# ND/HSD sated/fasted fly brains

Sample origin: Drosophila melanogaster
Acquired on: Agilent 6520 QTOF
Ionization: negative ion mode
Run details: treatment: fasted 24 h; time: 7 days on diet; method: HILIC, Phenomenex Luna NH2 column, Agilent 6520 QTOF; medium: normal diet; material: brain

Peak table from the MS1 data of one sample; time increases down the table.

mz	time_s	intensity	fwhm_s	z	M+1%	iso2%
141.016	118	1.4e3	30	-	-	-
253.033	118	1.0e3	15	-	-	-
375.202	118	7.0e2	22	-	-	-
415.305	119	1.3e3	28	-	-	-
122.967	119	9.4e2	16	-	-	-
880.570	119	7.8e2	31	-	-	-
592.577	120	2.0e3	24	1	38	-
830.592	120	1.2e3	18	-	-	-
587.508	120	8.0e2	26	-	-	-
701.504	120	7.7e2	7	-	-	-
208.937	120	7.3e2	4	-	-	-
370.259	121	1.9e3	35	-	-	-
314.083	121	9.4e2	8	-	-	-
590.495	121	8.2e2	23	-	-	-
653.596	121	6.8e2	23	-	-	-
562.511	122	1.3e3	25	-	-	-
534.486	122	1.2e3	28	-	-	-
878.554	122	9.7e2	28	-	-	-
226.147	123	8.8e2	26	-	-	-
616.513	124	1.2e3	23	1	42	-
342.256	124	1.0e3	18	-	-	-
380.217	124	8.2e2	6	-	-	-
780.549	124	7.9e2	36	-	-	-
876.551	124	7.2e2	15	-	-	-
626.557	125	2.5e3	27	-	-	-
187.115	125	1.4e3	23	-	-	-
138.941	125	1.1e3	33	-	-	-
828.586	125	9.2e2	13	-	-	-
388.265	125	8.7e2	9	-	-	-
201.125	125	6.6e2	17	-	-	-
711.305	126	2.1e3	22	-	-	-
206.162	126	1.5e3	29	-	-	-
673.479	126	1.3e3	22	-	-	-
240.059	126	1.2e3	22	-	-	-
721.476	126	8.7e2	17	-	-	-
316.241	126	8.2e2	10	-	-	-
699.301	126	7.7e2	12	-	-	-
853.543	126	7.1e2	33	-	-	-
653.585	126	6.9e2	16	-	-	-
446.200	126	6.9e2	28	-	-	-
